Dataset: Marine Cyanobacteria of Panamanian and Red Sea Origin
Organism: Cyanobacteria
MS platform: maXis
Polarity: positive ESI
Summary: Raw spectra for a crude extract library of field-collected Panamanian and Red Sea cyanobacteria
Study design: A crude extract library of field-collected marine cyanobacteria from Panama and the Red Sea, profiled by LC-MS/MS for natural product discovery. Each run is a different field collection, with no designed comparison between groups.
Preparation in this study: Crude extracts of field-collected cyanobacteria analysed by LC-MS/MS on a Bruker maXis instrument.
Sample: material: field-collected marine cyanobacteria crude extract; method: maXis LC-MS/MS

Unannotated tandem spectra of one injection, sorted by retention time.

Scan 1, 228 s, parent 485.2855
466.320 43, 448.308 66, 430.296 50, 413.258 67, 412.286 100, 337.261 69, 295.160 41, 293.126 41, 209.133 55, 133.040 44

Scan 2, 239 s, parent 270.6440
269.136 54, 265.758 31, 262.138 100, 253.141 75, 251.202 41, 237.144 50, 207.165 41, 201.107 31, 186.111 33, 107.089 34

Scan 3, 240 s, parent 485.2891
485.288 39, 470.286 17, 466.314 33, 448.299 27, 430.295 27, 413.275 22, 412.282 100, 319.242 21, 227.138 21, 211.140 17

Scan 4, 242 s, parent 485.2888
485.291 58, 470.287 62, 466.318 52, 448.305 35, 430.295 67, 413.280 47, 412.285 100, 337.255 68, 319.238 37, 209.130 43

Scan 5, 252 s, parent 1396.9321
933.629 14, 932.630 42, 931.624 74, 467.320 33, 466.316 100, 449.312 14, 448.306 57, 431.299 22, 430.295 52, 412.284 39

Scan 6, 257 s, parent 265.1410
265.142 100, 263.164 6, 237.193 12, 179.081 8, 171.073 12, 153.037 8, 146.868 9

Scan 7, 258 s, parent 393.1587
393.159 100, 289.096 26, 274.108 22, 259.086 11, 246.087 10, 214.121 40, 213.133 9, 205.131 26, 144.045 8, 105.068 14

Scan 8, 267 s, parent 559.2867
559.287 100, 395.202 4, 393.693 5, 315.120 3, 233.170 3

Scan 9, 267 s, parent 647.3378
647.341 100, 645.328 4, 644.364 4, 381.174 6, 304.200 5, 217.112 6, 211.999 6

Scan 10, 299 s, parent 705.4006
675.396 17, 673.370 28, 437.188 18, 360.206 23, 359.202 60, 283.149 36, 253.135 17, 208.098 17, 207.099 100, 177.088 63

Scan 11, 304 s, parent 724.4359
439.204 13, 438.193 29, 437.193 100, 436.882 3, 311.998 4

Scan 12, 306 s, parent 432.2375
401.247 10, 359.202 13, 329.191 21, 326.205 12, 325.197 42, 283.151 62, 253.139 19, 207.098 49, 178.090 11, 177.088 100

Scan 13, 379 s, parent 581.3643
581.367 100, 579.327 5, 579.271 6, 520.513 7, 520.174 5, 341.207 10, 305.161 8, 171.061 7

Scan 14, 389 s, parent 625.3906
625.395 100, 371.166 5, 369.951 7, 357.157 6, 317.206 5, 297.712 7, 225.060 8, 130.997 7

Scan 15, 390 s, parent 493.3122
493.314 100, 377.243 5, 316.913 6, 259.112 6, 257.153 6, 250.191 6, 236.150 6, 230.110 5, 184.076 6, 177.091 12

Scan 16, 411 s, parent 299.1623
299.164 100, 297.180 5, 282.283 8, 263.242 5, 236.031 4, 233.067 8, 161.067 6, 133.102 13

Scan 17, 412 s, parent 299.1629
299.164 100, 297.188 6, 297.132 8, 281.150 5, 257.241 10, 251.074 8, 240.937 6, 148.049 9, 145.099 8

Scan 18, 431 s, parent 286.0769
286.080 79, 284.221 72, 267.056 65, 242.058 75, 229.038 49, 219.215 50, 214.057 52, 211.075 100, 168.060 52, 156.040 59

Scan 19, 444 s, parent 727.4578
727.458 100, 723.420 5, 706.499 5, 395.265 7, 281.105 7, 252.148 7, 209.099 7, 176.108 6

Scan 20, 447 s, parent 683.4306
683.432 100, 681.418 4, 546.167 6, 375.213 6, 363.192 5, 335.122 7, 320.246 4, 291.231 4, 177.112 4, 176.078 5

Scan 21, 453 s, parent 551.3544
551.355 100, 487.307 3, 479.268 2, 336.102 3, 335.120 2, 215.095 2, 171.062 2, 169.089 2, 155.072 2, 123.083 3

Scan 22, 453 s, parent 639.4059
639.409 100, 346.244 3, 343.160 3, 336.142 3, 335.127 4, 328.697 3, 287.145 3, 240.007 3, 235.148 4, 186.087 5

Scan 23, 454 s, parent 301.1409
301.141 100, 299.196 5, 245.076 6, 239.099 5, 221.104 5, 189.045 6, 164.111 5, 163.952 5, 148.119 6, 117.064 6

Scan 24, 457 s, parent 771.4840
771.483 100, 768.949 6, 713.345 5, 533.167 7, 187.114 5

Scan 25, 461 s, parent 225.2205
225.221 100, 161.052 5, 159.086 6, 148.032 7, 137.129 11, 121.104 10, 111.079 7, 96.941 7, 95.088 8, 84.114 7

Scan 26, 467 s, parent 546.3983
546.399 100, 531.372 14, 530.374 46, 529.371 74, 289.144 14, 277.220 16, 247.207 19, 165.094 15, 163.112 18, 121.064 27

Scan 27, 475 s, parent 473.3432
473.346 100, 471.229 7, 428.344 7, 427.308 7, 385.703 7, 368.239 7, 329.211 6, 177.090 11, 125.098 6

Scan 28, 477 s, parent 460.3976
460.400 100, 453.320 26, 441.317 26, 394.193 18, 393.193 25, 315.177 36, 310.145 26, 305.163 24, 211.122 19, 127.035 35

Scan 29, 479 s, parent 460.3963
460.394 43, 443.321 26, 442.330 35, 441.311 39, 337.153 46, 315.180 42, 283.184 41, 228.261 25, 211.129 30, 165.088 100

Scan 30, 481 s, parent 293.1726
293.172 100, 291.214 4, 248.009 5, 237.112 4, 225.971 5, 225.079 4, 181.050 5, 176.068 6, 136.081 6, 99.041 6

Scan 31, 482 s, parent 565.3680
565.367 21, 355.210 6, 319.087 5, 297.243 14, 295.181 7, 294.173 11, 293.172 100, 208.105 5, 179.052 5, 165.056 5

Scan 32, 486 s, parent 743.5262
743.527 100, 741.473 4, 712.498 3, 643.364 3, 522.353 2, 473.792 2, 431.251 2, 349.118 2, 227.211 2, 211.134 2

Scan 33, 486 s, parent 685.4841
685.484 100, 582.945 4, 562.222 4, 546.145 4, 412.154 4, 388.248 5, 369.234 4, 349.014 5, 333.201 4

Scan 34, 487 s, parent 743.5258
743.528 100, 741.478 4, 471.246 2, 424.324 2, 412.167 2, 374.202 2, 295.091 2, 271.210 2, 221.139 2, 183.141 2

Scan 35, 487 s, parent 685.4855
685.484 100, 683.425 8, 653.468 6, 640.415 5, 546.146 4, 372.261 6, 291.231 6

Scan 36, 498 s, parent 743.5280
743.528 100, 711.500 1, 629.419 1, 247.167 1

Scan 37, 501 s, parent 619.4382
619.439 100, 616.411 8, 581.393 9, 459.439 25, 405.407 9, 324.217 8, 321.240 36, 319.226 10, 315.153 10, 191.151 10

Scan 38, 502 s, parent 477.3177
477.319 100, 475.412 28, 474.415 11, 438.284 6, 423.204 5, 361.280 6, 337.161 5, 315.153 5, 310.730 6

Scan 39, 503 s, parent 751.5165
751.517 100, 749.503 4, 589.258 5, 576.338 6, 565.735 7, 419.234 4, 400.198 7, 367.274 7, 165.054 7, 78.945 7

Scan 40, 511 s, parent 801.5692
801.569 100, 737.524 2, 713.947 3, 702.900 3, 582.944 2, 563.380 2, 554.385 2, 404.268 2, 246.146 3, 175.085 3

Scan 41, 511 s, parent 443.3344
443.334 100, 441.339 7, 440.323 4, 311.154 7, 226.150 6, 141.036 7

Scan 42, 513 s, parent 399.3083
399.309 100, 397.233 10, 309.174 8, 294.127 6, 249.173 6, 203.126 10, 200.096 8, 191.180 23, 153.023 8, 115.088 8

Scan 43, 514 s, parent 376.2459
376.247 100, 315.202 5, 309.173 4, 279.159 7, 195.120 18, 176.966 7, 174.962 4, 164.101 4, 136.108 8, 100.076 5

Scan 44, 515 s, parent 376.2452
376.245 100, 374.355 9, 374.249 7, 332.694 7, 315.190 9, 291.160 10, 211.085 7, 195.124 24, 195.024 7, 179.004 7

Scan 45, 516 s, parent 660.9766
660.978 100, 658.981 28, 632.955 13, 559.011 17, 388.033 18, 377.217 17, 278.069 19, 276.029 17, 264.021 13, 228.047 13

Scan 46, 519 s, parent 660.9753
660.977 100, 658.983 41, 622.999 12, 594.980 10, 495.962 14, 442.019 14, 352.050 11, 284.029 10, 264.029 10, 242.060 11

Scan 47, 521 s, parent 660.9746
660.976 100, 658.977 56, 390.026 23, 316.080 26, 266.064 25, 264.025 32, 252.046 22, 246.057 23, 227.044 23, 225.051 33

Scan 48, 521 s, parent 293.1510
293.153 8, 291.166 5, 264.106 15, 263.105 14, 162.032 7, 144.050 12, 143.047 100, 105.073 7

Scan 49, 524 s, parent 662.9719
662.976 96, 660.974 100, 596.976 14, 559.018 12, 461.977 13, 352.053 19, 301.998 12, 227.064 12, 134.980 16, 108.958 13

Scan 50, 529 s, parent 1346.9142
688.949 13, 687.958 14, 686.951 48, 685.955 27, 684.956 100, 683.966 20, 682.957 68, 680.960 14, 648.979 20, 646.977 18

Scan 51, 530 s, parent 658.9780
658.980 100, 630.953 12, 449.087 17, 388.030 20, 316.077 10, 299.996 10, 287.121 10, 263.040 12, 246.057 11, 227.064 21

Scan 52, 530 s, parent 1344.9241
687.956 15, 686.951 62, 685.957 35, 684.954 83, 683.957 27, 682.958 100, 681.962 14, 680.958 37, 648.975 32, 646.980 26

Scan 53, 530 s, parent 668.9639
668.966 17, 667.418 12, 666.965 100, 665.971 47, 664.976 29, 635.945 11, 595.169 11, 465.996 10, 388.242 10, 244.013 13

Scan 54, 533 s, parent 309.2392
307.225 100, 307.151 8, 291.155 7, 277.223 14, 251.099 7, 165.128 7, 155.113 7, 149.134 10, 146.064 7, 60.923 8

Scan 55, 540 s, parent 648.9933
648.995 100, 646.997 85, 646.010 12, 613.016 16, 611.022 17, 593.009 13, 390.045 11, 354.066 10, 337.268 15, 255.092 10

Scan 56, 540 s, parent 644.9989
644.998 100, 613.014 18, 611.017 24, 609.019 28, 559.034 17, 557.031 24, 497.979 14, 385.146 14, 354.083 15, 264.036 15

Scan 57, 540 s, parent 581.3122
581.314 100, 563.299 11, 554.310 16, 553.316 9, 538.273 11, 537.281 19, 449.232 9, 309.238 10, 297.252 9, 257.220 9

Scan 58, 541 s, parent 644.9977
644.999 100, 613.013 37, 612.016 33, 611.022 34, 609.021 35, 593.019 23, 575.046 22, 317.181 25, 282.103 19, 137.015 18

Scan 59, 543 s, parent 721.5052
721.504 100, 718.532 6, 554.318 7, 546.175 4, 382.262 7, 374.304 6, 371.252 8, 289.063 6, 285.168 4

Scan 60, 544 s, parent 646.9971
646.995 100, 644.997 53, 613.011 18, 611.019 25, 609.016 11, 593.010 9, 555.038 10, 410.053 10, 229.081 9, 193.100 11

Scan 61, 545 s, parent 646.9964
646.995 100, 645.000 45, 613.021 15, 611.022 38, 609.021 17, 595.009 18, 483.080 15, 390.051 19, 282.096 14, 228.048 14

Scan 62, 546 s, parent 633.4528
633.453 100, 613.469 10, 600.004 8, 599.000 12, 597.011 12, 507.366 10, 475.577 8, 323.262 11, 264.026 8, 181.069 8

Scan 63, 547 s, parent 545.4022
545.404 100, 528.420 8, 488.141 6, 423.231 6, 317.171 4, 220.126 6, 191.109 5, 144.002 6, 137.052 4

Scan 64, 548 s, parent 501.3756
501.378 100, 499.246 6, 263.188 7, 221.633 8

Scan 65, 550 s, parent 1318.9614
672.972 55, 671.979 29, 670.975 100, 668.978 83, 636.998 24, 634.998 41, 633.002 45, 631.005 27, 599.021 26, 597.023 25

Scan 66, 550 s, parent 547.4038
547.405 11, 545.400 100, 533.261 13, 523.252 10, 331.210 9, 329.201 36, 312.192 15, 311.188 65, 294.182 10, 293.177 44

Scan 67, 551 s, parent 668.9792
668.978 87, 666.980 44, 634.999 73, 634.004 39, 633.002 100, 631.006 58, 525.071 57, 523.073 60, 489.091 54, 487.099 86

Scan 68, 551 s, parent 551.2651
551.266 100, 534.258 10, 533.257 33, 523.271 9, 478.243 6, 463.214 14, 461.229 7, 460.226 11, 311.190 13, 299.193 13

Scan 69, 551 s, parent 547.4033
547.408 30, 545.406 100, 533.255 29, 523.267 26, 463.212 12, 460.223 11, 329.198 38, 312.192 17, 311.190 82, 293.178 56

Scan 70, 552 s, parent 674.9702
674.972 32, 672.974 87, 670.973 28, 638.993 28, 636.995 100, 636.002 33, 635.000 55, 527.064 45, 526.070 38, 487.096 26

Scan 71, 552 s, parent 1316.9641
672.973 47, 671.977 34, 670.976 100, 669.988 28, 668.979 96, 666.976 35, 636.992 27, 635.000 50, 633.002 51, 597.027 37

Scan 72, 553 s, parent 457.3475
457.351 100, 455.354 5, 455.222 5, 439.350 6, 439.319 5, 411.341 6, 261.130 6, 195.108 6, 194.138 6, 95.086 4

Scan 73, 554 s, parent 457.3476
457.348 100, 455.309 7, 440.376 6, 415.241 5, 326.282 5, 325.292 5, 296.129 4, 293.234 4, 109.103 4, 95.051 5

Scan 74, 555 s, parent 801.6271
549.411 10, 548.405 28, 547.401 86, 329.200 30, 315.179 7, 312.193 14, 311.228 9, 311.189 100, 294.179 10, 293.179 63

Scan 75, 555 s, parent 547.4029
547.403 20, 545.401 100, 521.255 52, 493.260 21, 421.240 15, 329.200 28, 312.192 15, 311.189 65, 294.180 12, 293.179 39

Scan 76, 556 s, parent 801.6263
549.404 8, 548.408 30, 547.402 95, 473.259 14, 330.206 9, 329.199 47, 312.194 19, 311.189 100, 294.180 18, 293.179 44

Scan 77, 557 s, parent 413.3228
413.323 100, 376.316 6, 371.191 6, 353.265 9, 313.174 5, 270.195 6, 217.012 7, 195.110 5, 145.109 6, 134.109 7

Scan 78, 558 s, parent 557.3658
557.365 100, 555.289 10, 554.437 10, 523.428 10, 301.199 17, 300.198 45, 299.196 30, 275.125 8, 247.158 9, 191.106 9

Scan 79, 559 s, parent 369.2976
369.298 100, 367.228 9, 367.182 10, 328.228 7, 309.184 8, 243.138 6, 228.237 7, 204.790 7, 133.107 6, 132.102 30

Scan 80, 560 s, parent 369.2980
369.295 100, 367.308 7, 367.170 5, 351.320 8, 327.230 4, 299.195 7, 271.134 4, 232.147 6, 219.211 5, 132.101 14

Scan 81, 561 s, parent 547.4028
545.396 36, 534.218 16, 533.276 12, 521.252 55, 449.233 14, 330.205 13, 329.203 59, 312.193 16, 311.188 100, 293.178 50

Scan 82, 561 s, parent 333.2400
333.240 48, 314.273 24, 313.273 99, 295.196 11, 257.249 17, 240.237 18, 239.235 70, 224.129 100, 195.089 22, 166.169 12

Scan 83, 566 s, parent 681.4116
681.412 100, 679.430 8, 604.385 8, 603.385 6, 527.308 6, 467.292 9, 431.205 6, 364.045 7, 241.092 6, 187.152 7

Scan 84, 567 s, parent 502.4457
502.445 100, 500.338 7, 285.184 8, 284.203 9, 283.211 17, 265.191 10, 213.165 8, 211.153 7, 159.118 11, 153.118 8

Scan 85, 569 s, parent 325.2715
325.271 100, 323.256 12, 323.175 5, 279.232 7, 277.214 10, 179.139 4, 149.079 6, 133.099 6

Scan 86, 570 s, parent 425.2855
425.285 100, 423.210 5, 422.319 8, 422.260 7, 327.239 6, 267.124 7, 187.116 6, 173.094 6, 161.102 9, 136.085 7

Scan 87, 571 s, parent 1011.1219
684.418 3, 683.410 10, 682.915 9, 682.414 47, 681.915 47, 681.412 100, 663.385 4, 659.433 3, 580.168 4, 349.272 4

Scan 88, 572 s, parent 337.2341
337.235 100, 335.248 12, 335.221 6, 198.129 6, 195.067 6, 189.004 4, 167.036 5, 165.008 6

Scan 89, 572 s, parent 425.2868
425.287 100, 384.189 7, 342.222 6, 327.224 7, 326.258 8, 325.338 6, 275.181 5, 273.076 6, 232.818 6, 122.057 6

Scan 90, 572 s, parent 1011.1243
1011.119 3, 684.430 2, 683.413 8, 682.917 5, 682.414 47, 681.915 37, 681.411 100, 681.331 3, 527.322 2, 349.270 2

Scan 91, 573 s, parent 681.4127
681.414 100, 679.417 14, 622.390 4, 621.389 8, 604.388 4, 603.381 9, 529.329 3, 527.312 7, 467.287 4, 449.280 3

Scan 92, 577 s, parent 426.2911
426.289 100, 423.260 39, 381.319 20, 319.192 29, 281.055 23, 237.168 24, 209.124 21, 166.085 35, 129.100 19, 120.082 20

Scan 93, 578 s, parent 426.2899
426.291 100, 424.275 16, 423.271 27, 320.193 23, 302.156 14, 301.140 18, 127.113 21

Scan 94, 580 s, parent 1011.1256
1011.129 3, 683.419 12, 682.918 6, 682.416 42, 681.916 23, 681.414 100

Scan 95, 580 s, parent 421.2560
421.257 100, 387.815 2, 282.059 3, 185.130 3, 172.145 4, 171.138 16, 153.058 7, 143.049 2, 139.102 2, 125.058 3

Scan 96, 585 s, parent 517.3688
443.298 18, 413.286 18, 371.240 37, 367.244 22, 325.199 31, 295.189 18, 253.141 14, 207.099 18, 193.120 32, 177.089 100

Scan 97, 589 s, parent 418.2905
418.291 100, 416.277 67, 399.346 51, 390.939 40, 311.176 40, 299.066 39, 227.125 73, 153.055 53, 125.054 35, 94.989 42

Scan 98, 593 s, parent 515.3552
413.282 11, 372.242 12, 371.241 19, 367.248 16, 325.196 19, 295.188 12, 253.140 14, 223.126 27, 178.096 13, 177.089 100

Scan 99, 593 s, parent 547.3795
443.299 15, 413.287 13, 371.240 28, 325.199 30, 295.187 26, 253.141 20, 223.131 16, 207.098 11, 193.119 23, 177.088 100

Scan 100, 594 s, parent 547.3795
443.295 16, 413.288 13, 371.240 27, 367.244 14, 325.200 17, 295.187 14, 253.141 28, 207.099 18, 193.119 18, 177.088 100

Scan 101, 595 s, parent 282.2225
282.220 100, 264.237 10, 263.236 17, 210.128 10, 175.149 10, 145.103 9, 145.068 7, 134.097 26, 124.111 7, 95.088 10

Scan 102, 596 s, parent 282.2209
282.223 100, 210.130 11, 175.145 11, 139.146 14, 137.096 9, 135.098 14, 134.097 41, 133.102 15, 111.076 9, 105.067 13

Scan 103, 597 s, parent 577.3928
443.296 19, 413.285 26, 367.239 15, 325.195 18, 295.189 27, 253.142 19, 223.128 14, 207.096 23, 193.119 14, 177.088 100

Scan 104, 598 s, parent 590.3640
590.365 22, 575.262 12, 564.238 12, 534.260 31, 533.254 100, 505.224 22, 492.254 15, 487.252 11, 461.227 30, 460.224 18

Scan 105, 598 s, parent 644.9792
644.978 100, 642.984 35, 609.006 24, 576.984 8, 464.006 9, 462.000 14, 428.024 8, 426.027 8, 390.049 9, 318.090 10

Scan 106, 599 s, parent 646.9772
646.976 70, 644.980 100, 643.992 8, 611.008 7, 609.001 9, 544.006 7, 463.996 7, 267.051 7, 265.062 7, 254.059 6

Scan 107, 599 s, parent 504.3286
504.330 100, 502.454 8, 502.312 12, 501.356 8, 489.060 8, 444.299 8, 418.993 12, 409.921 8, 332.183 11, 173.101 9

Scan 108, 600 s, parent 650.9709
650.972 41, 648.977 100, 647.982 32, 646.978 9, 539.945 11, 465.997 11, 430.021 11, 394.039 9, 392.046 8, 152.019 8

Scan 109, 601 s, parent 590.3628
565.279 6, 564.239 7, 534.258 26, 533.255 100, 505.222 15, 492.249 7, 462.237 5, 461.231 14, 460.225 17, 447.219 7

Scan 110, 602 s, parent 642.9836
642.982 100, 639.279 22, 611.003 20, 610.013 15, 609.004 22, 543.017 17, 469.065 16, 433.089 16, 390.046 17, 193.104 20

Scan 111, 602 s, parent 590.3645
565.278 6, 564.234 5, 534.257 20, 533.255 100, 505.224 11, 492.251 4, 462.238 5, 461.233 12, 460.224 12, 447.217 5

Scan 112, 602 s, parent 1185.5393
596.290 5, 595.281 14, 594.278 34, 593.275 100, 592.257 3, 591.257 3, 589.241 3, 538.461 3, 538.396 3, 537.347 3

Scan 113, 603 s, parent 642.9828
642.983 100, 609.002 17, 607.003 13, 543.016 12, 541.019 13, 505.048 12, 499.975 17, 463.995 20, 462.002 15, 390.046 30

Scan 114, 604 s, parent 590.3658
565.277 6, 564.236 9, 534.255 29, 533.254 100, 505.224 18, 492.251 6, 462.234 5, 461.233 17, 460.224 21, 447.216 8

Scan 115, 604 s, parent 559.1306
559.131 100, 374.099 4, 373.099 9, 372.104 5, 371.098 6, 359.057 4, 299.070 4, 225.047 7, 224.064 4, 223.068 4

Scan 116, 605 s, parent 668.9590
668.961 52, 666.966 58, 634.980 27, 633.989 23, 632.982 76, 630.986 100, 523.055 38, 487.078 41, 320.039 26, 285.067 23

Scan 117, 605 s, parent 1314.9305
670.958 60, 669.966 33, 668.961 100, 667.967 37, 666.964 94, 664.969 28, 634.981 30, 632.984 50, 630.987 40, 595.011 44

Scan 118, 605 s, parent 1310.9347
670.958 48, 669.964 25, 668.961 100, 667.966 31, 666.963 98, 664.966 60, 632.983 46, 630.987 68, 628.990 30, 595.010 34
